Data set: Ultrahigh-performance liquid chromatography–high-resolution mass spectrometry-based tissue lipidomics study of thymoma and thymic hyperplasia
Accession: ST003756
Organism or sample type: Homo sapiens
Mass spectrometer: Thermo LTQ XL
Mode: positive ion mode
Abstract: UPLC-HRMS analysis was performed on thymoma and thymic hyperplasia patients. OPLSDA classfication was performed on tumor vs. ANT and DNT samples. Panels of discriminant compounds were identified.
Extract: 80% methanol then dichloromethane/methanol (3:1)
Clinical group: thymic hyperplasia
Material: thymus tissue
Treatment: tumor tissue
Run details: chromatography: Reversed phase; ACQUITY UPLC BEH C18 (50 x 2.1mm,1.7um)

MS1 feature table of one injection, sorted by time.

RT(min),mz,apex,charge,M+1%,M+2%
14.51,204.123,7.4e3,-,-,-
14.51,744.562,4.9e3,-,-,-
14.53,833.709,1.3e4,1,75,-
14.53,802.667,1.1e4,-,-,-
14.53,200.016,1.1e4,-,-,-
14.53,765.642,1.0e4,-,-,-
14.53,808.664,7.6e3,-,-,-
14.53,936.751,4.7e3,-,-,-
14.54,771.609,1.0e4,-,-,-
14.54,102.130,6.1e3,-,-,-
14.54,384.300,5.5e3,-,-,-
14.54,679.597,5.3e3,-,-,-
14.54,546.487,5.3e3,-,-,-
14.54,133.105,5.0e3,-,-,-
14.56,384.337,2.2e4,-,-,-
14.56,776.651,1.5e4,1,60,82
14.56,660.639,6.5e3,-,-,-
14.56,339.336,5.3e3,-,-,-
14.56,801.636,4.7e3,-,-,-
14.56,145.017,4.7e3,-,-,-
14.56,657.598,4.7e3,-,-,-
14.58,719.628,9.0e3,-,-,-
14.58,223.149,6.9e3,-,-,-
14.58,175.163,5.7e3,-,-,-
14.58,384.383,5.2e3,-,-,-
14.58,457.399,5.1e3,-,-,-
14.58,927.723,4.7e3,-,-,-
14.59,852.682,2.4e4,1,48,-
14.59,793.673,1.2e4,-,-,-
14.59,814.602,1.0e4,-,-,-
14.59,797.625,5.6e3,-,-,-
14.59,819.591,4.6e3,-,-,-
14.59,134.986,4.4e3,-,-,-
14.61,766.654,3.6e4,-,-,-
14.61,834.634,1.4e4,1,66,-
14.61,726.623,9.1e3,-,-,-
14.61,906.769,8.6e3,-,-,-
14.61,787.583,7.3e3,-,-,-
14.61,171.067,7.1e3,-,-,-
14.61,635.643,6.4e3,-,-,-
